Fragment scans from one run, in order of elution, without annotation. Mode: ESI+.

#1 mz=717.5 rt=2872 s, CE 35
Peak m/z	intensity
575.9	36
576.5	100

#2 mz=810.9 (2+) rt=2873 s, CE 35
Peak m/z	intensity
666.1	13
680.0	55
681.0	5
722.3	9
722.9	6
727.6	4
728.5	3
736.5	100
737.4	11
787.8	11
788.5	8
793.6	9
994.4	4
1065.5	9
1164.6	20
1165.6	9
1221.5	8
1222.5	5

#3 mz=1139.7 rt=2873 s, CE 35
Peak m/z	intensity
914.5	2
1010.7	5
1053.6	4
1081.5	100
1082.6	3
1111.6	3
1121.6	38
1122.7	2

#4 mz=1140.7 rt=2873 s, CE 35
Peak m/z	intensity
1010.6	4
1011.6	4
1053.6	3
1054.6	4
1081.6	84
1082.6	100
1083.5	1
1111.6	2
1112.7	3
1121.6	31
1122.6	42

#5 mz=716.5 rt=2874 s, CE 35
Peak m/z	intensity
575.4	100

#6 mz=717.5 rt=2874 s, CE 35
Peak m/z	intensity
575.8	16
576.5	100

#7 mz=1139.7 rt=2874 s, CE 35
Peak m/z	intensity
914.4	2
1010.6	4
1053.5	3
1081.6	100
1082.6	3
1111.6	2
1121.6	40
1122.6	2

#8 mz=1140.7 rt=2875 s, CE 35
Peak m/z	intensity
914.5	1
915.5	1
1010.6	4
1011.5	4
1053.6	3
1054.5	3
1081.6	82
1082.6	100
1083.5	2
1111.6	3
1112.6	2
1121.6	32
1122.6	42
1123.6	1

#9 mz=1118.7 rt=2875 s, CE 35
Peak m/z	intensity
496.3	19
589.0	55
610.4	49
623.5	44
667.4	24
720.3	47
731.5	27
758.5	41
763.3	43
837.2	100
849.7	82
1059.4	25
1075.1	19

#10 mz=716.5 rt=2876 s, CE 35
Peak m/z	intensity
575.4	100

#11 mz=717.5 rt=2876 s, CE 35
Peak m/z	intensity
576.3	100

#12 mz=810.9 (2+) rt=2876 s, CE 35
Peak m/z	intensity
666.0	15
680.1	45
681.0	4
722.6	13
728.0	6
736.5	100
737.4	12
787.8	9
788.5	12
792.8	3
793.6	11
994.5	4
1065.5	9
1066.5	4
1164.5	14
1165.5	7
1221.6	7
1222.6	5

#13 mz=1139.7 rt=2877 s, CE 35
Peak m/z	intensity
914.5	1
1010.5	4
1053.6	2
1081.6	100
1082.6	3
1111.5	2
1121.5	35

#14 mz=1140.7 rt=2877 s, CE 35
Peak m/z	intensity
914.6	1
1010.5	3
1011.6	4
1053.6	1
1054.6	3
1081.5	65
1082.6	100
1083.6	1
1111.6	2
1112.7	2
1121.6	24
1122.6	38

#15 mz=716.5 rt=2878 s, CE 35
Peak m/z	intensity
575.4	100

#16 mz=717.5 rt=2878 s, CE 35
Peak m/z	intensity
576.4	100

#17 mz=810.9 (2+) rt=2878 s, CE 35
Peak m/z	intensity
538.4	3
666.0	15
680.1	53
681.0	3
722.6	10
736.5	100
737.4	10
788.0	19
788.9	5
793.3	9
794.1	3
801.5	3
994.4	4
1065.4	9
1164.6	15
1165.5	12
1221.6	8
1222.7	5

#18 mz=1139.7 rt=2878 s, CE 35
Peak m/z	intensity
914.6	1
1010.6	4
1053.5	3
1081.6	100
1082.6	3
1111.7	2
1121.6	39
1122.6	1

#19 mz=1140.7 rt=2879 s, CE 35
Peak m/z	intensity
915.5	1
1010.5	2
1011.6	4
1053.6	1
1054.6	3
1081.6	30
1082.6	100
1083.5	2
1112.1	1
1112.7	3
1121.6	9
1122.6	41

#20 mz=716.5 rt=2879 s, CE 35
Peak m/z	intensity
575.4	100

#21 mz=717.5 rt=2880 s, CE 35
Peak m/z	intensity
575.7	14
576.5	100

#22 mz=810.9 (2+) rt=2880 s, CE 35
Peak m/z	intensity
666.1	12
679.8	24
680.5	23
722.6	12
727.6	4
736.6	100
737.5	8
787.8	11
788.6	8
793.1	6
794.0	4
801.6	6
1065.5	7
1066.6	3
1164.5	16
1165.5	9
1221.5	6
1222.5	3

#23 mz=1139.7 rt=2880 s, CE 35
Peak m/z	intensity
914.4	1
1010.6	5
1053.6	4
1081.6	100
1082.7	3
1111.6	3
1121.6	38

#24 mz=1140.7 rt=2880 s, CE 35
Peak m/z	intensity
879.5	1
914.5	1
1010.6	3
1011.6	3
1053.7	2
1054.6	3
1081.5	73
1082.6	100
1083.5	1
1111.6	3
1112.6	2
1121.6	27
1122.6	42

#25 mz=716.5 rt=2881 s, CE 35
Peak m/z	intensity
575.4	100

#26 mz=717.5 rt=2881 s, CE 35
Peak m/z	intensity
576.4	100

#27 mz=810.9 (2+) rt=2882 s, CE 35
Peak m/z	intensity
666.1	17
666.8	4
680.0	72
681.0	5
722.5	19
727.7	5
736.4	100
737.0	55
788.1	24
793.1	11
794.0	6
801.7	5
994.4	6
1065.4	11
1164.5	25
1165.6	12
1221.5	8
1222.5	6

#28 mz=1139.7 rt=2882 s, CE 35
Peak m/z	intensity
914.5	1
1010.5	5
1053.5	3
1081.6	100
1082.5	4
1111.6	3
1121.5	39
1122.5	1

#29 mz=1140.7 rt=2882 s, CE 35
Peak m/z	intensity
914.5	1
915.5	1
1010.5	4
1011.6	3
1053.6	2
1054.6	3
1081.5	78
1082.6	100
1083.5	3
1111.5	2
1112.6	3
1121.5	31
1122.6	41

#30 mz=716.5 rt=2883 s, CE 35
Peak m/z	intensity
575.4	100

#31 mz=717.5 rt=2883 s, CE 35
Peak m/z	intensity
575.9	54
576.5	100

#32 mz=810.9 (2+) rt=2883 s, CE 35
Peak m/z	intensity
308.2	4
666.0	14
680.0	48
680.9	6
722.7	14
727.7	5
736.5	100
737.4	11
788.1	21
793.2	13
801.6	4
994.4	3
1065.4	9
1066.4	4
1164.5	19
1165.5	12
1221.6	8
1222.5	4

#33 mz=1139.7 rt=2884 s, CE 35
Peak m/z	intensity
914.5	2
1010.6	4
1053.6	3
1081.5	100
1082.7	4
1111.6	4
1121.5	40
1122.5	2

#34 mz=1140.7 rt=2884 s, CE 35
Peak m/z	intensity
914.5	1
915.6	2
1010.5	3
1011.5	3
1053.6	2
1054.6	3
1081.6	73
1082.6	100
1083.5	2
1111.6	2
1112.7	3
1121.6	25
1122.6	40
1123.6	1

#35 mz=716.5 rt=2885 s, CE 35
Peak m/z	intensity
575.4	100

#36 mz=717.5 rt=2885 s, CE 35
Peak m/z	intensity
575.6	14
576.5	100

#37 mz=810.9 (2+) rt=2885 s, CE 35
Peak m/z	intensity
666.0	12
679.8	37
680.5	22
722.6	13
727.8	4
736.6	100
737.5	10
787.8	10
788.5	11
793.3	10
794.1	4
801.7	4
1065.5	7
1066.6	4
1164.5	19
1165.5	10
1221.5	8
1222.5	4

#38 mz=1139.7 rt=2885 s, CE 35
Peak m/z	intensity
879.4	1
914.6	1
1010.5	4
1053.5	3
1081.5	100
1082.6	3
1111.6	2
1121.6	40
1122.6	1

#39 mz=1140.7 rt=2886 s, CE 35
Peak m/z	intensity
879.5	1
914.5	1
915.5	1
1010.6	4
1011.6	4
1053.6	2
1054.5	3
1081.6	79
1082.6	100
1083.5	2
1111.6	2
1112.6	3
1121.6	28
1122.6	39

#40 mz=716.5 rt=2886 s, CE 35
Peak m/z	intensity
575.4	100

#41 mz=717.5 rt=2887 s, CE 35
Peak m/z	intensity
576.4	100

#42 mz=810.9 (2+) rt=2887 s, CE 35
Peak m/z	intensity
665.9	12
680.2	55
722.7	15
727.9	5
736.6	100
737.4	8
788.1	19
788.8	4
793.2	8
794.0	5
801.8	5
994.4	4
1065.4	8
1066.5	3
1164.5	17
1165.6	10
1221.5	5
1222.6	5

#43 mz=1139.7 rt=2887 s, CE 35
Peak m/z	intensity
914.5	1
1010.5	4
1053.5	4
1081.6	100
1082.6	2
1111.6	2
1121.6	38
1122.6	1

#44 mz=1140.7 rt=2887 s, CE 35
Peak m/z	intensity
880.5	1
914.6	2
1010.6	4
1011.7	3
1053.6	2
1054.6	3
1081.6	100
1082.6	97
1083.7	1
1111.7	2
1112.7	2
1121.6	37
1122.6	40

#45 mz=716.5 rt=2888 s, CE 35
Peak m/z	intensity
575.4	100

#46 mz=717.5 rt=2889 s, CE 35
Peak m/z	intensity
575.9	44
576.5	100

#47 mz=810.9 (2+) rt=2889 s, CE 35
Peak m/z	intensity
666.0	14
680.1	53
681.0	7
722.6	14
727.7	5
736.5	100
737.4	10
787.8	13
788.7	11
793.4	14
801.7	3
994.4	5
1065.4	8
1066.4	3
1164.4	20
1165.5	11
1221.5	9
1222.5	3

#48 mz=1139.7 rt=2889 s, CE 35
Peak m/z	intensity
879.5	1
1010.5	4
1053.5	2
1081.6	100
1082.7	4
1111.5	3
1121.6	40
1122.6	2

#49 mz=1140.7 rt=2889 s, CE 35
Peak m/z	intensity
914.5	2
915.5	1
1010.5	3
1011.7	4
1053.5	2
1054.6	4
1081.6	79
1082.6	100
1083.5	2
1111.9	2
1112.8	3
1121.6	26
1122.6	42

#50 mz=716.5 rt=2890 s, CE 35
Peak m/z	intensity
575.4	100

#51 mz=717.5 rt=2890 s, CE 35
Peak m/z	intensity
575.7	16
576.5	100

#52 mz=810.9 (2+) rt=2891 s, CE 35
Peak m/z	intensity
666.1	18
679.9	54
680.5	36
722.4	12
723.1	9
727.7	8
736.3	100
737.1	81
788.1	32
793.2	12
794.1	6
994.4	5
1065.5	13
1066.5	6
1164.6	24
1165.5	13
1221.5	11
1222.5	7

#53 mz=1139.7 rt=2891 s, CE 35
Peak m/z	intensity
914.7	2
1010.6	4
1053.6	3
1081.5	100
1082.6	5
1111.6	3
1121.6	39
1122.6	1

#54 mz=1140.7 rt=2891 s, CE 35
Peak m/z	intensity
914.5	1
915.5	1
1010.6	4
1011.6	4
1053.5	1
1054.5	3
1078.6	1
1081.6	77
1082.6	100
1083.5	3
1111.7	3
1112.7	3
1121.6	28
1122.6	39

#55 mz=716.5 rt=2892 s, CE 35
Peak m/z	intensity
575.4	100

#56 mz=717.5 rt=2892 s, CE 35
Peak m/z	intensity
576.0	51
576.6	100

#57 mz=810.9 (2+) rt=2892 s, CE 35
Peak m/z	intensity
308.2	5
666.0	21
679.8	46
680.5	43
722.3	10
723.1	14
736.3	100
737.0	84
787.9	15
788.5	17
793.1	12
994.4	7
1065.4	11
1066.5	6
1164.5	26
1165.5	13
1221.4	11
1222.5	7

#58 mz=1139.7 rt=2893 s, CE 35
Peak m/z	intensity
914.5	1
1010.5	4
1053.6	3
1081.5	100
1082.6	3
1111.7	3
1121.6	35
1122.6	1

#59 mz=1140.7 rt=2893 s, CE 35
Peak m/z	intensity
914.6	1
1010.5	2
1011.5	4
1053.7	3
1054.6	3
1081.5	61
1082.6	100
1083.4	2
1111.5	2
1112.6	3
1121.6	22
1122.5	43

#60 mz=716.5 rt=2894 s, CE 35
Peak m/z	intensity
575.5	100

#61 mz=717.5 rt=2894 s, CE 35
Peak m/z	intensity
576.4	100

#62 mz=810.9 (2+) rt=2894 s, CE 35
Peak m/z	intensity
666.0	11
680.1	55
722.6	12
727.7	7
736.5	100
737.4	10
787.9	10
788.7	11
793.2	6
994.5	4
995.4	2
1065.5	8
1066.4	3
1164.5	16
1165.5	11
1166.7	3
1221.5	7
1222.5	4

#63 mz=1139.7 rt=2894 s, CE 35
Peak m/z	intensity
879.5	2
914.4	1
1010.4	5
1053.6	3
1077.7	1
1081.6	100
1082.6	4
1111.5	3
1121.6	40
1122.7	1

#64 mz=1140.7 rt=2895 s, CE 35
Peak m/z	intensity
915.6	2
1010.5	3
1011.6	4
1053.5	2
1054.5	4
1081.7	75
1082.6	100
1083.5	3
1111.4	1
1112.7	4
1121.7	24
1122.6	46

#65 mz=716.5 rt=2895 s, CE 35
Peak m/z	intensity
575.4	100

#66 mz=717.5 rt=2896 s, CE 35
Peak m/z	intensity
576.3	100

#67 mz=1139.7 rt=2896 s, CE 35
Peak m/z	intensity
914.6	1
1010.4	5
1053.5	3
1077.7	1
1081.6	100
1082.5	3
1111.6	2
1121.6	38
1122.6	1

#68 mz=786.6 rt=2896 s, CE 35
Peak m/z	intensity
331.3	8
387.4	17
478.3	8
495.0	8
502.4	42
506.5	8
548.1	26
553.7	72
555.5	12
562.3	8
587.4	7
601.4	34
632.6	15
643.3	11
645.5	100
658.0	14
747.2	16
769.0	11

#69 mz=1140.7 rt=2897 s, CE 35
Peak m/z	intensity
879.5	1
914.5	1
915.6	1
1010.6	4
1011.6	3
1053.6	3
1054.5	3
1081.6	100
1082.6	93
1083.5	1
1111.6	3
1112.7	4
1121.6	36
1122.6	38

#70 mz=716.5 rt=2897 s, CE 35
Peak m/z	intensity
575.4	100

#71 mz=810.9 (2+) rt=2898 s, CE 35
Peak m/z	intensity
666.1	17
680.1	51
681.0	4
722.6	13
727.6	4
736.5	100
737.5	12
788.1	12
788.8	4
793.1	8
994.3	5
1065.4	9
1066.4	6
1164.5	17
1165.5	11
1166.5	4
1221.6	6
1222.7	5

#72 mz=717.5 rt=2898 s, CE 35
Peak m/z	intensity
575.6	13
576.4	100

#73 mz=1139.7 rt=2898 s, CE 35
Peak m/z	intensity
914.5	1
1010.6	4
1053.5	3
1081.5	100
1082.6	3
1111.6	3
1121.6	41
1122.7	1

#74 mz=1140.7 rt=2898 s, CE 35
Peak m/z	intensity
914.6	2
1010.5	3
1011.5	4
1053.6	3
1054.6	3
1081.6	89
1082.6	100
1083.6	3
1111.6	3
1112.5	3
1121.6	31
1122.6	43
1123.5	1

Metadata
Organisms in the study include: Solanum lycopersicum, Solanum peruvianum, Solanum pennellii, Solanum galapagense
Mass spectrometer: LTQ-FT (Thermo Fisher Scientific)
This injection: tissue: fruit; organism: Solanum lycopersicum; cultivar: Furikoma
Project: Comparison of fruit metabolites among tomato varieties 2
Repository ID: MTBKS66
